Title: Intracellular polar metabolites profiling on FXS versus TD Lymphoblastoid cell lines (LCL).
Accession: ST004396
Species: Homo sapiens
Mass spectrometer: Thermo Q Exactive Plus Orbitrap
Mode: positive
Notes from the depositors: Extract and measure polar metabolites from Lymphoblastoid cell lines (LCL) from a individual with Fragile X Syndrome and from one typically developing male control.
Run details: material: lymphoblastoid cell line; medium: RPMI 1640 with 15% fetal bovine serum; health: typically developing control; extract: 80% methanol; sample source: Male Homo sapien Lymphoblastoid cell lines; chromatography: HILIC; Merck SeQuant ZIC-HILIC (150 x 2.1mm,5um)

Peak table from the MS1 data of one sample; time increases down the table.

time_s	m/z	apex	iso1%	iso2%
414	228.196	4.2e4	-	-
414	78.956	4.1e4	-	-
414	140.107	3.3e4	-	-
414	276.144	3.2e4	-	-
414	512.415	3.2e4	-	-
414	188.092	2.9e4	-	-
416	146.081	3.1e5	-	-
416	161.092	6.3e4	-	-
416	183.161	6.1e4	-	-
416	220.133	3.9e4	-	-
416	171.138	3.2e4	-	-
416	203.062	2.3e4	-	-
417	343.234	7.5e4	-	-
417	120.973	6.7e4	-	-
417	186.944	6.2e4	-	-
417	166.975	3.0e4	-	-
417	105.045	2.9e4	-	-
417	274.057	2.7e4	-	-
418	333.169	2.1e5	-	-
418	212.084	7.1e4	-	-
418	146.092	6.9e4	-	-
418	164.930	6.1e4	-	-
418	82.014	3.5e4	-	-
418	202.108	2.6e4	-	-
420	350.101	1.8e5	-	-
420	162.091	1.1e5	-	-
420	125.038	9.5e4	-	-
420	162.132	8.2e4	-	-
420	162.046	6.5e4	-	-
420	144.066	5.7e4	-	-
420	372.083	4.4e4	-	-
420	280.162	3.3e4	-	-
420	112.040	2.8e4	-	-
420	199.015	2.6e4	-	-
421	105.070	3.8e4	-	-
421	115.095	3.0e4	-	-
421	155.082	3.0e4	-	-
421	183.102	2.9e4	-	-
421	276.107	2.8e4	-	-
421	210.197	2.7e4	-	-
423	203.223	3.0e5	13	-
423	163.110	2.2e5	-	-
423	134.081	7.9e4	-	-
423	103.039	6.7e4	-	-
423	168.946	5.4e4	-	-
423	100.051	5.2e4	-	-
423	246.243	4.8e4	-	-
423	188.005	4.7e4	-	-
423	195.138	4.5e4	-	-
423	174.112	4.5e4	-	-
423	313.176	4.5e4	-	-
423	526.431	4.3e4	-	-
423	151.035	4.1e4	-	-
423	147.984	3.9e4	-	-
423	405.200	3.8e4	-	-
423	198.983	2.7e4	-	-
423	284.961	2.3e4	-	-
424	114.066	2.6e5	-	-
424	181.008	1.6e5	-	-
424	89.108	1.3e5	-	-
424	372.319	8.1e4	-	-
424	268.212	7.7e4	-	-
424	136.112	6.7e4	-	-
424	277.089	6.4e4	-	-
424	179.126	5.2e4	-	-
424	202.082	4.7e4	-	-
424	138.066	4.7e4	-	-
424	192.074	4.3e4	-	-
424	202.990	4.1e4	-	-
424	392.287	4.1e4	-	-
424	161.111	4.0e4	-	-
424	198.017	3.9e4	-	-
424	300.202	3.8e4	-	-
424	85.029	3.5e4	-	-
424	157.989	3.4e4	-	-
424	261.121	3.3e4	-	-
424	176.143	3.1e4	-	-
424	225.196	3.1e4	-	-
424	212.149	3.1e4	-	-
424	208.133	2.8e4	-	-
424	243.032	2.7e4	-	-
424	153.091	2.4e4	-	-
424	154.098	2.3e4	-	-
426	215.223	4.7e4	-	-
426	127.123	4.4e4	-	-
426	218.027	4.3e4	-	-
426	231.120	4.0e4	-	-
426	333.030	3.5e4	-	-
426	89.060	3.3e4	-	-
426	216.066	2.9e4	-	-
426	121.105	2.8e4	-	-
426	162.076	2.6e4	-	-
426	173.129	2.4e4	-	-
426	216.123	2.3e4	-	-
427	198.089	3.6e5	-	-
427	139.018	2.8e5	-	-
427	385.128	1.7e5	16	-
427	165.051	1.0e5	-	-
427	206.147	6.0e4	-	-
427	149.071	4.9e4	-	-
427	244.079	4.8e4	-	-
427	184.133	3.7e4	-	-
427	185.117	3.5e4	-	-
429	197.090	2.5e5	-	-
429	173.092	2.0e5	-	-
429	364.117	1.5e5	-	-
429	124.041	5.0e4	-	-
429	193.095	4.5e4	-	-
429	386.099	3.9e4	-	-
429	190.050	3.8e4	-	-
429	212.165	2.7e4	-	-
430	213.123	1.7e5	-	-
430	188.035	1.1e5	-	-
430	141.051	1.1e5	-	-
430	133.101	8.8e4	-	-
430	147.022	7.4e4	-	-
430	140.082	6.9e4	-	-
430	244.129	6.4e4	-	-
430	160.116	4.6e4	-	-
430	279.232	4.4e4	-	-
430	177.051	4.2e4	-	-
430	105.045	3.9e4	-	-
430	125.082	3.7e4	-	-
430	326.378	2.9e4	-	-
430	159.100	2.2e4	-	-
431	203.053	1.1e5	-	-
431	161.096	5.3e4	-	-
431	224.113	2.4e4	-	-
433	146.154	4.5e4	-	-
433	247.129	3.9e4	-	-
433	168.049	3.3e4	-	-
433	210.017	2.8e4	-	-
433	196.126	2.7e4	-	-
433	290.165	2.7e4	-	-
433	267.173	2.6e4	-	-
433	123.092	2.6e4	-	-
433	135.117	2.4e4	-	-
433	236.164	1.8e4	-	-
434	428.275	8.0e4	-	-
434	149.027	5.4e4	-	-
434	186.160	4.6e4	-	-
434	150.091	4.0e4	-	-
434	402.144	3.4e4	-	-
434	230.175	3.2e4	-	-
434	288.253	3.0e4	-	-
434	358.233	2.5e4	-	-
434	200.128	2.4e4	-	-
436	284.197	1.7e5	23	-
436	292.035	6.1e4	-	-
436	161.133	3.4e4	-	-
436	140.143	3.1e4	-	-
436	187.144	3.0e4	-	-
436	141.102	3.0e4	-	-
436	112.095	2.8e4	-	-
436	228.123	2.5e4	-	-
436	167.118	2.5e4	-	-
436	138.128	2.2e4	-	-
437	247.058	3.2e5	8	-
437	204.087	1.9e5	-	-
437	257.153	1.3e5	-	-
437	291.021	5.8e4	-	-
437	425.170	5.1e4	-	-
437	167.057	4.7e4	-	-
437	226.122	4.0e4	-	-
437	256.980	3.5e4	-	-
437	157.134	3.0e4	-	-
437	120.081	2.8e4	-	-
437	140.071	2.6e4	-	-
439	344.091	2.2e5	11	-
439	380.112	1.3e5	-	-
439	269.039	1.1e5	-	-
439	82.945	7.2e4	-	-
439	97.040	5.9e4	-	-
439	365.207	3.5e4	-	-
439	279.119	3.0e4	-	-
439	226.647	2.5e4	-	-
439	172.146	2.3e4	-	-
439	209.138	2.2e4	-	-
440	203.102	6.4e4	-	-
440	255.101	4.7e4	-	-
440	185.056	4.4e4	-	-
440	212.116	3.8e4	-	-
440	429.208	3.4e4	-	-
440	98.985	2.8e4	-	-
440	200.201	2.6e4	-	-
440	247.079	2.5e4	-	-
442	168.077	2.9e5	-	-
442	180.087	1.6e5	-	-
442	235.092	9.4e4	-	-
442	289.049	6.9e4	-	-
442	406.131	5.0e4	-	-
442	241.032	3.9e4	-	-
442	256.175	3.6e4	-	-
442	185.128	2.5e4	-	-
442	142.050	2.5e4	-	-
442	141.091	2.4e4	-	-
442	167.154	2.4e4	-	-
442	116.144	2.3e4	-	-
443	149.129	2.0e5	-	-
443	212.085	1.6e5	-	-
443	384.150	6.7e4	-	-
443	186.076	4.3e4	-	-
443	574.094	4.1e4	-	-
443	200.237	2.3e4	-	-
443	366.139	2.3e4	-	-
443	131.082	1.8e4	-	-
444	332.117	4.4e4	-	-
444	309.042	4.4e4	-	-
444	96.922	4.3e4	-	-
444	222.097	4.0e4	-	-
444	303.090	3.9e4	-	-
444	189.087	2.8e4	-	-
446	183.086	2.1e5	-	-
446	304.086	1.2e5	-	-
446	129.055	1.2e5	-	-
446	220.064	1.1e5	-	-
446	287.060	9.0e4	-	-
446	147.065	6.5e4	-	-
446	165.076	5.4e4	-	-
446	111.044	4.8e4	-	-
446	262.128	4.5e4	-	-
446	284.134	4.3e4	-	-
446	83.050	3.6e4	-	-
446	170.081	2.5e4	-	-
446	99.044	2.3e4	-	-
446	210.149	2.3e4	-	-
447	198.011	1.5e5	-	-
447	322.106	9.2e4	-	-
447	373.151	3.4e4	-	-
447	85.029	2.8e4	-	-
447	290.269	2.6e4	-	-
447	201.016	2.5e4	-	-
447	198.149	2.1e4	-	-
447	126.128	2.0e4	-	-
447	230.175	1.6e4	-	-
449	156.984	9.7e4	-	-
449	236.150	8.7e4	-	-
449	275.853	2.7e4	-	-
450	241.129	2.2e5	-	-
450	213.094	1.1e5	-	-
450	219.098	6.0e4	-	-
450	200.007	5.2e4	-	-
450	198.965	4.6e4	-	-
450	215.897	3.1e4	-	-
450	192.087	2.6e4	-	-
450	468.390	2.0e4	-	-
452	212.103	1.2e5	-	-
452	660.062	3.4e4	-	-
453	338.050	3.6e5	-	-
453	717.061	3.3e5	-	-
453	340.047	2.8e5	-	-
453	446.053	2.1e5	-	-
453	444.057	1.9e5	-	-
453	499.057	1.6e5	-	-
453	179.041	1.5e5	-	-
453	285.047	1.5e5	-	-
453	448.051	1.4e5	-	-
453	177.043	1.3e5	-	-
453	719.058	1.3e5	-	-
453	342.044	1.3e5	-	-
453	283.050	1.1e5	-	-
453	391.053	1.0e5	-	-
453	501.054	1.0e5	-	-
453	393.050	1.0e5	-	-
453	194.010	1.0e5	-	-
453	497.060	9.0e4	-	-
453	196.007	7.8e4	-	-
453	707.075	7.0e4	-	-
453	442.059	6.8e4	-	-
453	450.047	5.6e4	-	-
453	503.051	5.2e4	-	-
453	181.038	4.8e4	-	-
453	495.062	4.7e4	-	-
453	721.054	4.4e4	-	-
453	389.056	3.5e4	-	-
453	289.041	3.3e4	-	-
453	212.074	3.2e4	-	-
453	79.229	3.1e4	-	-
455	709.072	2.9e5	-	-
455	274.092	2.9e5	14	-
455	336.053	2.2e5	-	-
455	196.073	1.4e5	-	-
455	287.044	9.6e4	-	-
455	395.047	5.6e4	-	-
455	231.098	4.2e4	-	-
455	152.983	3.5e4	-	-
455	212.112	3.3e4	-	-
455	658.066	3.0e4	-	-
455	234.097	2.5e4	-	-
456	178.071	1.1e5	-	-
456	282.118	1.1e5	-	-
456	275.135	4.1e4	-	-
456	212.063	4.0e4	-	-
456	346.124	3.6e4	-	-
456	217.894	3.3e4	-	-
456	154.980	2.7e4	-	-
457	239.139	2.7e5	-	-
457	252.108	2.2e5	10	-
457	310.113	1.4e5	-	-
457	205.118	6.7e4	-	-
457	292.103	6.4e4	-	-
457	162.076	5.4e4	-	-
457	130.050	3.4e4	-	-
457	203.007	2.9e4	-	-
457	122.060	2.2e4	-	-
457	198.004	2.1e4	-	-
457	362.101	2.0e4	-	-
459	247.140	3.1e5	10	-
459	174.087	2.4e5	12	-
459	80.948	1.6e5	-	-
459	182.033	1.2e5	-	-
459	191.103	7.6e4	-	-
459	147.076	5.8e4	-	-
459	184.030	5.5e4	-	-
459	388.181	5.3e4	-	-
459	187.108	4.7e4	-	-
459	383.217	4.6e4	-	-
459	200.962	4.4e4	-	-
459	147.113	3.7e4	-	-
459	141.006	3.3e4	-	-
459	72.045	3.3e4	-	-
459	212.165	2.5e4	-	-
459	261.221	2.5e4	-	-
459	280.162	2.4e4	-	-
459	148.060	2.0e4	-	-
460	103.123	1.5e5	-	-
460	261.110	1.1e5	-	-
460	349.118	8.5e4	-	-
460	216.087	6.1e4	-	-
460	366.132	4.5e4	-	-
460	97.048	4.3e4	-	-
460	134.097	2.0e4	-	-
462	176.092	2.2e5	-	-
462	205.068	2.1e5	-	-
462	114.055	1.6e5	-	-
462	951.043	1.1e5	-	-
462	257.153	9.4e4	-	-
462	332.095	6.6e4	-	-
462	203.053	5.8e4	-	-
462	186.149	4.1e4	-	-
462	194.154	3.0e4	-	-
463	263.074	2.0e5	-	-
463	950.820	1.9e5	-	-
463	284.197	1.6e5	-	-
463	173.129	2.8e4	-	-
463	200.128	2.6e4	-	-
463	162.091	2.6e4	-	-
465	165.051	8.3e4	-	-
465	292.035	6.1e4	-	-
465	161.092	5.4e4	-	-
465	221.988	4.9e4	-	-
465	283.075	3.0e4	-	-
465	212.149	2.5e4	-	-
466	164.029	3.3e5	-	-
466	950.599	1.2e5	170	-
466	141.051	1.0e5	-	-
466	445.164	1.0e5	-	-
466	89.108	9.4e4	-	-
466	139.112	3.9e4	-	-
466	155.118	3.8e4	-	-
466	185.117	3.4e4	-	-
468	289.162	3.4e5	-	-
468	251.124	2.0e5	-	-
468	335.094	1.5e5	-	-
468	156.042	1.2e5	-	-
468	951.265	1.2e5	-	-
468	217.105	1.0e5	-	-
468	196.064	9.0e4	-	-
468	406.132	8.0e4	-	-
468	219.174	7.6e4	-	-
468	268.211	7.6e4	-	-
468	109.102	6.5e4	-	-
468	375.198	6.5e4	-	-
468	261.131	6.5e4	-	-
468	193.122	6.4e4	-	-
468	180.062	6.0e4	-	-
468	229.118	5.8e4	-	-
468	275.103	5.2e4	-	-
468	166.086	5.0e4	-	-
468	126.091	4.6e4	-	-
468	391.101	4.4e4	-	-
468	405.189	4.3e4	-	-
468	163.133	4.0e4	-	-
468	137.071	3.9e4	-	-
468	242.175	3.7e4	-	-
468	195.106	3.6e4	-	-
468	155.107	3.2e4	-	-
468	82.014	3.2e4	-	-
469	666.131	2.7e5	28	-
469	132.090	1.1e5	-	-
469	951.154	1.1e5	-	-
469	688.113	8.1e4	-	-
469	169.122	6.6e4	-	-
469	172.097	6.2e4	-	-
469	193.159	5.9e4	-	-
469	279.101	3.4e4	-	-
469	154.134	3.3e4	-	-
470	132.060	3.3e5	-	-
470	178.059	2.5e5	-	-
470	132.097	1.5e5	-	-
